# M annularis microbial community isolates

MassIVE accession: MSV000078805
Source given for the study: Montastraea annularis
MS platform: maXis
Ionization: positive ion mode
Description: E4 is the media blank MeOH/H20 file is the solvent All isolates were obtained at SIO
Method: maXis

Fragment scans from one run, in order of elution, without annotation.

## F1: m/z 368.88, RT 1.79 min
mz <- c(354.88, 359.25, 327.53, 341.24, 288.89, 338.88, 339.39, 279.89, 338.92, 100.81)
intensity <- c(999, 701, 680, 680, 670, 648, 638, 627, 627, 617)

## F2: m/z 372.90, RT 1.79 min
mz <- c(354.89, 372.90, 318.86, 358.90, 337.88, 338.39, 282.86, 318.42, 332.00, 352.89)
intensity <- c(999, 488, 460, 265, 250, 250, 238, 234, 230, 230)

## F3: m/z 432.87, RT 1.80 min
mz <- c(415.85, 432.85, 348.87, 344.87, 367.35, 231.93, 394.83, 252.36, 430.86, 194.91)
intensity <- c(999, 900, 724, 714, 714, 680, 670, 648, 615, 593)

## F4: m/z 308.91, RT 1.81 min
mz <- c(309.13, 260.92, 269.92, 286.94, 229.90, 241.90, 261.00, 239.94, 252.51, 252.93)
intensity <- c(999, 891, 874, 649, 591, 483, 483, 475, 475, 475)

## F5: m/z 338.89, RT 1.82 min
mz <- c(290.90, 314.82, 318.03, 225.90, 328.88, 270.92, 303.21, 308.92, 299.37, 311.20)
intensity <- c(999, 673, 642, 632, 612, 571, 571, 560, 550, 550)

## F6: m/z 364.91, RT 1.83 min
mz <- c(327.88, 331.40, 305.01, 350.90, 289.91, 343.17, 187.08, 288.84, 315.89, 337.25)
intensity <- c(999, 718, 645, 645, 635, 635, 624, 603, 603, 603)

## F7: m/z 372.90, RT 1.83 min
mz <- c(354.89, 355.88, 372.90, 356.88, 274.84, 350.43, 317.40, 333.39, 336.88, 349.59)
intensity <- c(999, 435, 349, 329, 249, 209, 206, 193, 189, 183)

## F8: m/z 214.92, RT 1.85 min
mz <- c(191.94, 200.94, 133.98, 202.44, 210.46, 210.94, 198.64, 202.95, 174.97, 155.94)
intensity <- c(999, 956, 730, 677, 655, 644, 634, 634, 623, 612)

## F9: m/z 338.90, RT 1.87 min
mz <- c(320.88, 299.91, 308.88, 282.91, 318.71, 287.39, 292.87, 202.34, 308.91, 313.91)
intensity <- c(999, 615, 586, 567, 567, 557, 557, 547, 547, 538)

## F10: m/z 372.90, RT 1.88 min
mz <- c(354.89, 372.90, 337.88, 329.89, 331.84, 336.87, 341.40, 361.54, 356.88, 362.37)
intensity <- c(999, 281, 227, 225, 187, 184, 173, 160, 149, 146)

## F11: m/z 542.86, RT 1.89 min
mz <- c(428.85, 448.86, 368.88, 446.86, 447.87, 392.83, 464.87, 498.48, 487.90, 241.30)
intensity <- c(999, 630, 609, 575, 534, 500, 465, 438, 431, 397)

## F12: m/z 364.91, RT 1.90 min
mz <- c(344.87, 364.91, 305.86, 327.91, 346.88, 350.84, 203.96, 330.89, 279.88, 356.70)
intensity <- c(999, 868, 663, 579, 560, 560, 551, 551, 541, 523)

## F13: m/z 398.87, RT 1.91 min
mz <- c(359.88, 355.88, 262.87, 275.85, 347.89, 278.86, 257.84, 266.58, 381.88, 369.01)
intensity <- c(999, 948, 673, 642, 622, 612, 601, 591, 591, 581)

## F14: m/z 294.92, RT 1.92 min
mz <- c(140.91, 215.89, 248.98, 259.97, 281.91, 271.42, 260.92, 272.42, 232.96, 243.91)
intensity <- c(999, 853, 791, 759, 666, 635, 603, 603, 593, 593)

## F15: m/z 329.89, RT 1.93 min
mz <- c(270.92, 301.91, 312.93, 195.12, 328.08, 303.39, 260.92, 297.92, 290.90, 301.22)
intensity <- c(999, 836, 754, 642, 622, 601, 591, 591, 581, 581)

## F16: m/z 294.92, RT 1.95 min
mz <- c(269.92, 294.92, 233.90, 214.91, 238.90, 270.42, 283.94, 242.90, 273.93, 266.55)
intensity <- c(999, 926, 908, 627, 608, 563, 545, 527, 527, 500)

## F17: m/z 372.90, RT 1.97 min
mz <- c(354.89, 336.87, 372.89, 326.92, 299.92, 348.86, 233.46, 292.51, 322.65, 334.21)
intensity <- c(999, 721, 411, 274, 266, 234, 230, 230, 226, 222)

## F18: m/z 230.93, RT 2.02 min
mz <- c(200.95, 191.94, 178.92, 214.91, 169.92, 205.93, 105.68, 171.04, 228.49, 229.13)
intensity <- c(999, 911, 798, 701, 526, 464, 447, 447, 447, 447)

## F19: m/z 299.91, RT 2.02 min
mz <- c(279.90, 230.93, 251.44, 258.25, 205.93, 260.92, 268.41, 251.91, 298.20, 283.07)
intensity <- c(999, 754, 693, 652, 642, 642, 601, 591, 591, 560)

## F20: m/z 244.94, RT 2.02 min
mz <- c(223.92, 239.94, 212.92, 195.41, 224.43, 230.93, 235.94, 189.93, 205.91, 232.87)
intensity <- c(999, 693, 500, 425, 406, 393, 393, 368, 362, 356)

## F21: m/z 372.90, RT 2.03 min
mz <- c(354.89, 372.90, 336.88, 318.92, 318.87, 270.76, 346.55, 346.87, 340.89, 342.89)
intensity <- c(999, 475, 388, 215, 209, 198, 193, 187, 182, 179)

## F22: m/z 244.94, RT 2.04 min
mz <- c(239.93, 244.94, 244.84, 230.93, 192.14, 194.91, 197.96, 240.43, 195.90, 241.43)
intensity <- c(999, 447, 425, 370, 364, 359, 353, 353, 348, 337)

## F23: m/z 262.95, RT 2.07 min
mz <- c(244.94, 262.95, 230.93, 234.95, 221.92, 262.98, 261.41, 230.47, 199.93, 237.93)
intensity <- c(999, 253, 246, 207, 197, 194, 191, 184, 181, 177)

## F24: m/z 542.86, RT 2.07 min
mz <- c(428.85, 368.88, 446.87, 374.82, 332.86, 466.87, 507.50, 381.83, 309.91, 335.10)
intensity <- c(999, 763, 599, 535, 521, 507, 507, 492, 435, 428)

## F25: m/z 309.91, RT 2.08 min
mz <- c(294.92, 276.91, 299.90, 232.88, 306.92, 234.39, 268.94, 260.91, 261.92, 300.93)
intensity <- c(999, 628, 393, 265, 265, 256, 252, 248, 248, 226)

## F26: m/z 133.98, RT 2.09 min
mz <- c(124.97, 133.98, 116.94, 122.02, 97.96, 115.97, 105.69, 97.76, 124.25)
intensity <- c(999, 837, 337, 319, 312, 244, 231, 175, 31)

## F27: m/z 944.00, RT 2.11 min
mz <- c(943.99, 707.70, 819.64, 856.13, 764.23, 597.20, 910.65, 857.72, 944.13, 922.02)
intensity <- c(999, 392, 335, 307, 300, 278, 264, 235, 228, 221)

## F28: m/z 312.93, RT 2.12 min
mz <- c(276.91, 294.92, 312.93, 258.90, 277.91, 295.92, 272.88, 296.92, 278.90, 296.14)
intensity <- c(999, 792, 607, 524, 396, 320, 317, 305, 275, 260)

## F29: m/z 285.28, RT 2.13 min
mz <- c(285.28, 244.94, 226.93, 264.90, 270.42, 254.94, 242.91, 270.94, 240.74, 261.09)
intensity <- c(999, 842, 704, 678, 617, 582, 521, 521, 513, 513)

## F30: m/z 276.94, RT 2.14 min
mz <- c(234.95, 216.94, 212.92, 236.95, 198.93, 248.95, 152.95, 257.96, 134.94, 162.93)
intensity <- c(999, 706, 397, 362, 263, 263, 243, 240, 232, 229)

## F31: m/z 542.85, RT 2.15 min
mz <- c(428.85, 508.00, 464.88, 446.87, 368.89, 392.84, 430.84, 507.49, 504.81, 447.88)
intensity <- c(999, 978, 874, 864, 853, 739, 739, 728, 614, 593)

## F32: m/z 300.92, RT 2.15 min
mz <- c(230.93, 260.92, 212.92, 251.87, 162.02, 272.93, 257.94, 296.91, 252.42, 276.92)
intensity <- c(999, 886, 725, 467, 459, 459, 443, 427, 411, 411)

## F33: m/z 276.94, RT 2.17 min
mz <- c(234.95, 198.93, 180.95, 212.92, 216.94, 180.92, 269.92, 134.94, 194.91, 257.96)
intensity <- c(999, 262, 238, 221, 208, 151, 150, 145, 141, 131)

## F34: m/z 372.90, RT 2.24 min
mz <- c(354.88, 355.88, 372.90, 341.06, 302.44, 334.90, 340.39, 337.39, 293.88, 101.66)
intensity <- c(999, 352, 342, 237, 212, 202, 196, 193, 187, 180)

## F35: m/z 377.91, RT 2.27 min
mz <- c(377.89, 328.38, 357.87, 321.55, 343.54, 327.95, 314.87, 329.38, 359.88, 341.86)
intensity <- c(999, 695, 660, 582, 573, 556, 539, 530, 530, 487)

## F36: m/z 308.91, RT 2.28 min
mz <- c(260.91, 286.93, 308.95, 264.87, 203.92, 304.93, 262.14, 285.38, 266.93, 290.90)
intensity <- c(999, 460, 400, 386, 380, 366, 360, 360, 353, 346)

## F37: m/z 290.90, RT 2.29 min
mz <- c(260.91, 278.92, 269.92, 155.92, 253.39, 214.61, 252.93, 270.40, 239.58, 256.93)
intensity <- c(999, 831, 644, 560, 560, 551, 541, 541, 532, 514)

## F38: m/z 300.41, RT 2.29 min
mz <- c(276.94, 219.00, 202.95, 291.91, 206.88, 268.92, 258.93, 167.87, 250.56, 272.43)
intensity <- c(999, 793, 749, 695, 673, 662, 652, 608, 608, 597)

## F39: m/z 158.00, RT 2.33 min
mz <- c(133.98, 115.97, 106.99, 142.99, 154.49, 106.96, 125.48, 119.54, 158.01, 125.97)
intensity <- c(999, 592, 391, 331, 296, 281, 266, 261, 261, 251)

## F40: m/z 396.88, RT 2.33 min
mz <- c(359.89, 377.90, 357.87, 378.90, 336.87, 349.87, 352.19, 354.89, 301.91, 171.38)
intensity <- c(999, 608, 591, 541, 533, 516, 508, 508, 491, 475)

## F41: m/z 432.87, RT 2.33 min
mz <- c(414.85, 388.87, 432.87, 393.51, 421.16, 364.21, 312.57, 363.84, 415.85, 385.54)
intensity <- c(999, 879, 869, 739, 727, 652, 640, 608, 608, 586)

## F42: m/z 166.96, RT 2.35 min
mz <- c(125.99, 145.49, 109.24, 164.96, 128.17, 134.94, 148.02, 97.96, 116.94, 156.98)
intensity <- c(999, 652, 565, 532, 521, 489, 456, 445, 445, 423)

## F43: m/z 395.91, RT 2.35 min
mz <- c(354.89, 377.90, 347.88, 383.87, 365.90, 376.85, 381.04, 290.91, 359.96, 359.91)
intensity <- c(999, 874, 710, 562, 546, 453, 453, 445, 445, 437)

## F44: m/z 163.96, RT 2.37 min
mz <- c(124.98, 133.98, 145.95, 97.64, 142.98, 115.97, 107.96, 151.06, 125.99, 104.95)
intensity <- c(999, 632, 430, 398, 386, 367, 360, 360, 354, 348)

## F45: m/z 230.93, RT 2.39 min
mz <- c(194.91, 214.92, 186.63, 168.93, 152.96, 173.93, 196.47, 199.93, 200.95, 204.02)
intensity <- c(999, 831, 662, 652, 620, 620, 610, 610, 599, 589)

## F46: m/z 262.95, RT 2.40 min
mz <- c(244.94, 216.94, 262.95, 234.96, 242.41, 166.97, 230.93, 145.03, 222.93, 218.98)
intensity <- c(999, 421, 407, 360, 250, 239, 235, 228, 225, 214)

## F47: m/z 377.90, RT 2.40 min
mz <- c(329.88, 230.93, 293.86, 342.38, 290.91, 276.90, 318.88, 323.82, 354.04, 212.93)
intensity <- c(999, 643, 633, 633, 613, 583, 574, 574, 574, 564)

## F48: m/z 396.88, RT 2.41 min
mz <- c(377.91, 357.86, 378.90, 335.55, 280.91, 367.37, 347.87, 328.90, 353.23, 369.86)
intensity <- c(999, 820, 585, 528, 503, 495, 479, 463, 455, 447)

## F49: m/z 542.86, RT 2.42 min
mz <- c(428.85, 446.86, 498.49, 464.88, 391.92, 126.64, 407.79, 498.65, 412.44, 358.89)
intensity <- c(999, 558, 304, 275, 246, 228, 217, 217, 214, 210)

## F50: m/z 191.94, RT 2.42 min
mz <- c(171.57, 154.96, 184.96, 115.99, 163.97, 190.12, 151.06, 145.06, 169.92, 144.98)
intensity <- c(999, 669, 587, 556, 556, 546, 536, 505, 505, 484)

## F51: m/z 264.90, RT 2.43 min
mz <- c(244.94, 262.95, 265.16, 256.93, 221.93, 249.43, 233.44, 156.51, 225.93, 226.94)
intensity <- c(999, 779, 467, 406, 379, 335, 329, 324, 313, 302)

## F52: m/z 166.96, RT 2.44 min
mz <- c(144.48, 125.99, 142.98, 103.55, 153.98, 137.98, 134.48, 99.96, 148.02, 124.97)
intensity <- c(999, 969, 775, 724, 714, 612, 601, 581, 561, 540)

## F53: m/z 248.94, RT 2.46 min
mz <- c(234.95, 248.94, 203.95, 230.93, 214.92, 216.94, 173.99, 202.94, 238.41, 199.39)
intensity <- c(999, 894, 718, 570, 535, 478, 471, 457, 457, 443)

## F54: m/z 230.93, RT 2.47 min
mz <- c(194.91, 230.93, 209.96, 176.11, 168.92, 212.92, 214.75, 155.43, 191.94, 178.93)
intensity <- c(999, 902, 769, 628, 592, 592, 557, 548, 530, 521)

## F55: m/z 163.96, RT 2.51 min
mz <- c(124.97, 97.96, 154.96, 133.98, 136.95, 115.97, 134.94, 163.96, 145.01, 145.96)
intensity <- c(999, 417, 410, 390, 390, 384, 364, 357, 351, 344)

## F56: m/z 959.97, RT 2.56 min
mz <- c(959.96, 760.33, 960.03, 960.02, 297.08, 897.56, 546.50, 808.69, 890.58, 844.60)
intensity <- c(999, 266, 261, 228, 211, 211, 190, 177, 177, 173)

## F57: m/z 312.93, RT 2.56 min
mz <- c(276.91, 294.92, 258.90, 312.93, 269.92, 295.92, 278.92, 246.92, 204.22, 289.39)
intensity <- c(999, 789, 729, 568, 441, 370, 337, 331, 320, 320)

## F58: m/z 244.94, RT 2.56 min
mz <- c(245.18, 202.05, 221.92, 230.93, 203.92, 223.95, 222.42, 231.06, 220.94, 195.90)
intensity <- c(999, 806, 717, 628, 548, 548, 516, 483, 475, 467)

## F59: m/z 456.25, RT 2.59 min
mz <- c(286.14, 413.27, 385.39, 407.52, 183.12, 410.32, 277.56, 379.55, 399.33, 377.39)
intensity <- c(999, 424, 418, 363, 345, 345, 339, 339, 333, 327)

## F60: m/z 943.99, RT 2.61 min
mz <- c(944.00, 944.08, 891.14, 893.12, 655.17, 884.63, 478.86, 944.05, 830.40, 853.22)
intensity <- c(999, 640, 532, 434, 423, 402, 391, 391, 369, 358)

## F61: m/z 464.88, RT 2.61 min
mz <- c(260.12, 387.28, 459.88, 310.66, 441.52, 289.06, 387.11, 428.82, 433.69, 328.40)
intensity <- c(999, 500, 464, 450, 428, 414, 414, 414, 407, 400)

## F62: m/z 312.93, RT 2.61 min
mz <- c(294.92, 258.90, 276.91, 312.93, 263.89, 295.92, 290.89, 296.92, 231.08, 296.05)
intensity <- c(999, 759, 714, 567, 398, 364, 289, 255, 244, 240)

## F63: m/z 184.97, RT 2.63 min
mz <- c(133.98, 163.96, 166.96, 115.97, 142.99, 184.97, 134.48, 168.06, 174.99, 172.96)
intensity <- c(999, 869, 768, 610, 598, 525, 412, 384, 367, 361)

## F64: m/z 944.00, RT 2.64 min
mz <- c(943.99, 763.43, 784.19, 732.27, 484.22, 787.66, 739.69, 801.20, 896.37, 409.26)
intensity <- c(999, 376, 307, 282, 228, 228, 218, 203, 203, 198)

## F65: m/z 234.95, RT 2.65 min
mz <- c(216.94, 234.95, 198.93, 191.95, 233.12, 182.94, 200.93, 201.43, 223.04, 180.92)
intensity <- c(999, 841, 671, 425, 287, 271, 267, 259, 247, 243)

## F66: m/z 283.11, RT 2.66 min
mz <- c(283.11, 244.94, 235.90, 225.09, 145.08, 150.07, 268.06, 240.11, 269.92, 281.10)
intensity <- c(999, 522, 507, 335, 309, 309, 304, 299, 294, 294)

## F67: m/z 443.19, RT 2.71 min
mz <- c(443.18, 229.15, 377.57, 279.13, 247.13, 290.15, 326.87, 440.74, 330.06, 129.11)
intensity <- c(999, 299, 285, 271, 267, 236, 232, 229, 225, 215)

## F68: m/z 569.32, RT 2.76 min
mz <- c(569.31, 120.08, 567.29, 503.94, 398.89, 416.23, 372.09, 569.24, 385.11, 478.56)
intensity <- c(999, 521, 468, 356, 345, 345, 324, 313, 308, 308)

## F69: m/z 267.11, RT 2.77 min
mz <- c(267.11, 257.11, 203.94, 246.93, 256.12, 246.11, 120.09, 231.62, 254.42, 204.91)
intensity <- c(999, 584, 350, 335, 325, 320, 310, 310, 305, 300)

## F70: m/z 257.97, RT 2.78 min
mz <- c(236.94, 234.95, 216.94, 155.58, 142.98, 134.10, 254.95, 257.60, 257.96, 228.07)
intensity <- c(999, 711, 583, 560, 530, 507, 500, 484, 477, 454)

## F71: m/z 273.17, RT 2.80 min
mz <- c(234.95, 273.17, 216.94, 198.93, 152.95, 252.96, 244.40, 242.95, 262.12, 271.15)
intensity <- c(999, 600, 375, 330, 222, 222, 195, 185, 177, 174)

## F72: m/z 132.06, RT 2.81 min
mz <- c(123.06, 97.96, 119.04, 120.56, 106.96, 130.16, 112.32, 116.93, 105.04, 117.52)
intensity <- c(999, 945, 945, 910, 892, 874, 785, 767, 696, 660)

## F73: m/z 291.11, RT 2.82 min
mz <- c(291.12, 263.12, 245.11, 129.02, 224.78, 205.07, 200.95, 102.35, 185.58, 222.89)
intensity <- c(999, 392, 317, 272, 193, 190, 184, 178, 172, 172)

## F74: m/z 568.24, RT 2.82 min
mz <- c(235.11, 364.15, 306.15, 568.23, 553.22, 550.22, 379.12, 429.35, 310.08, 217.51)
intensity <- c(999, 983, 653, 496, 456, 448, 440, 440, 433, 425)

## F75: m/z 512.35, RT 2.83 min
mz <- c(215.14, 512.22, 194.91, 261.09, 461.71, 471.08, 415.15, 265.11, 407.86, 421.18)
intensity <- c(999, 883, 589, 571, 562, 562, 553, 535, 535, 535)

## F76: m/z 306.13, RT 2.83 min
mz <- c(306.12, 258.90, 304.13, 272.08, 257.94, 268.48, 216.01, 230.93, 260.92, 276.63)
intensity <- c(999, 464, 412, 294, 289, 279, 275, 270, 270, 270)

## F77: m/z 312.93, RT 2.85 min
mz <- c(294.92, 312.93, 245.07, 276.91, 295.92, 133.08, 224.90, 154.83, 292.92, 121.75)
intensity <- c(999, 671, 623, 590, 571, 314, 314, 304, 295, 285)

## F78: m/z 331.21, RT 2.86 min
mz <- c(331.21, 301.51, 297.92, 253.94, 329.15, 269.06, 270.96, 315.56, 181.04, 315.10)
intensity <- c(999, 130, 129, 123, 123, 114, 105, 102, 100, 100)

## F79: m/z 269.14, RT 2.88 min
mz <- c(269.14, 267.12, 102.52, 196.65, 225.59, 263.08, 206.99, 142.14, 123.02, 236.95)
intensity <- c(999, 330, 254, 250, 246, 246, 234, 230, 222, 222)

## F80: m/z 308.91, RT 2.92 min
mz <- c(309.13, 250.91, 238.61, 283.97, 195.01, 251.85, 230.09, 299.91, 295.73, 157.02)
intensity <- c(999, 774, 763, 698, 677, 677, 612, 612, 591, 569)

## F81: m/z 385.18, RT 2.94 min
mz <- c(385.18, 305.61, 383.16, 346.91, 316.62, 273.40, 314.61, 266.87, 312.11, 240.45)
intensity <- c(999, 282, 254, 247, 207, 194, 191, 188, 188, 185)

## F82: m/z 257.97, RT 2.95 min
mz <- c(216.94, 234.95, 212.93, 214.92, 230.92, 223.06, 216.92, 244.06, 235.95, 236.00)
intensity <- c(999, 917, 723, 579, 523, 482, 462, 407, 386, 386)

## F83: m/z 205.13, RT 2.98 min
mz <- c(205.13, 184.97, 125.99, 178.12, 166.96, 163.96, 111.57, 176.56, 97.99, 126.00)
intensity <- c(999, 406, 276, 252, 244, 200, 181, 179, 173, 171)

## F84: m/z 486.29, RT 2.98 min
mz <- c(464.87, 486.28, 428.85, 446.86, 350.87, 447.85, 369.88, 440.22, 466.88, 352.20)
intensity <- c(999, 882, 813, 772, 517, 510, 489, 441, 413, 407)

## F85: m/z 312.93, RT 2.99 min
mz <- c(294.92, 276.91, 312.93, 296.92, 209.91, 215.90, 276.70, 232.93, 263.42, 103.51)
intensity <- c(999, 478, 266, 226, 199, 189, 183, 179, 179, 176)

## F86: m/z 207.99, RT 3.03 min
mz <- c(175.96, 166.96, 184.96, 174.99, 196.46, 126.00, 128.95, 95.07, 183.95, 169.81)
intensity <- c(999, 637, 609, 522, 368, 350, 339, 333, 327, 316)

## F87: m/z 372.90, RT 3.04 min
mz <- c(354.88, 355.89, 354.89, 338.89, 336.87, 290.13, 318.85, 330.40, 359.87, 341.73)
intensity <- c(999, 779, 679, 591, 528, 390, 390, 390, 383, 364)

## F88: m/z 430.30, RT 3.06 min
mz <- c(412.29, 413.29, 430.29, 337.26, 199.15, 145.67, 414.87, 319.24, 361.88, 374.74)
intensity <- c(999, 883, 861, 607, 447, 392, 386, 359, 342, 342)

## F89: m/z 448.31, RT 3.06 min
mz <- c(412.29, 337.25, 209.13, 413.29, 430.29, 448.30, 399.09, 213.17, 398.72, 149.98)
intensity <- c(999, 308, 225, 225, 211, 171, 151, 149, 140, 135)

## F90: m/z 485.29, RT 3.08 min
mz <- c(485.29, 470.29, 430.29, 413.27, 412.29, 319.24, 337.26, 431.30, 135.12, 448.30)
intensity <- c(999, 427, 411, 366, 358, 347, 344, 291, 289, 257)

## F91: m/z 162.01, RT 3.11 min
mz <- c(124.98, 133.98, 142.98, 145.95, 139.56, 155.46, 128.44, 112.55, 121.55, 159.02)
intensity <- c(999, 717, 675, 427, 413, 407, 400, 393, 358, 358)

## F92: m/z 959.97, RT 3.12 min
mz <- c(959.97, 858.62, 794.69, 746.46, 556.26, 622.19, 738.70, 866.61, 759.66, 785.59)
intensity <- c(999, 341, 286, 256, 250, 244, 238, 238, 231, 231)

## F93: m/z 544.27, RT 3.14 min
mz <- c(544.27, 498.48, 480.48, 524.28, 536.08, 446.86, 168.00, 429.37, 404.48, 398.87)
intensity <- c(999, 295, 175, 150, 150, 148, 120, 118, 116, 114)

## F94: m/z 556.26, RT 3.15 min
mz <- c(538.25, 505.77, 503.01, 145.11, 247.52, 501.52, 395.22, 459.80, 439.81, 448.51)
intensity <- c(999, 590, 563, 509, 500, 481, 472, 463, 454, 454)

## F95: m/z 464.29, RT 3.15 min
mz <- c(412.28, 413.29, 399.14, 446.56, 392.84, 272.89, 330.39, 403.57, 359.89, 374.86)
intensity <- c(999, 472, 422, 416, 397, 379, 379, 360, 354, 354)

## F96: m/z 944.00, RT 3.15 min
mz <- c(943.99, 336.09, 781.30, 668.72, 780.46, 834.60, 861.33, 843.11, 865.66, 878.16)
intensity <- c(999, 446, 446, 388, 380, 371, 371, 363, 355, 339)

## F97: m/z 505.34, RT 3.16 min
mz <- c(505.33, 426.81, 379.83, 352.83, 313.89, 312.82, 360.88, 416.32, 462.84, 148.12)
intensity <- c(999, 638, 546, 527, 518, 509, 509, 500, 500, 490)

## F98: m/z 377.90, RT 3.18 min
mz <- c(355.86, 354.89, 299.90, 309.39, 278.92, 334.87, 359.87, 329.89, 330.07, 332.87)
intensity <- c(999, 749, 557, 528, 519, 519, 480, 471, 461, 461)

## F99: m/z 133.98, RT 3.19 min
mz <- c(133.98, 97.96, 113.97, 134.11, 115.97, 120.94, 109.71, 124.99, 106.97, 116.93)
intensity <- c(999, 503, 480, 456, 433, 354, 322, 322, 315, 283)

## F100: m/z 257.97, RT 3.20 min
mz <- c(234.95, 198.93, 232.93, 246.61, 244.94, 120.95, 222.94, 227.55, 231.63, 235.95)
intensity <- c(999, 367, 326, 246, 242, 230, 230, 226, 226, 226)
